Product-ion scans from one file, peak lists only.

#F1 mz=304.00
82.000 (5869),
128.000 (10000),
195.000 (2971),
254.000 (1594)
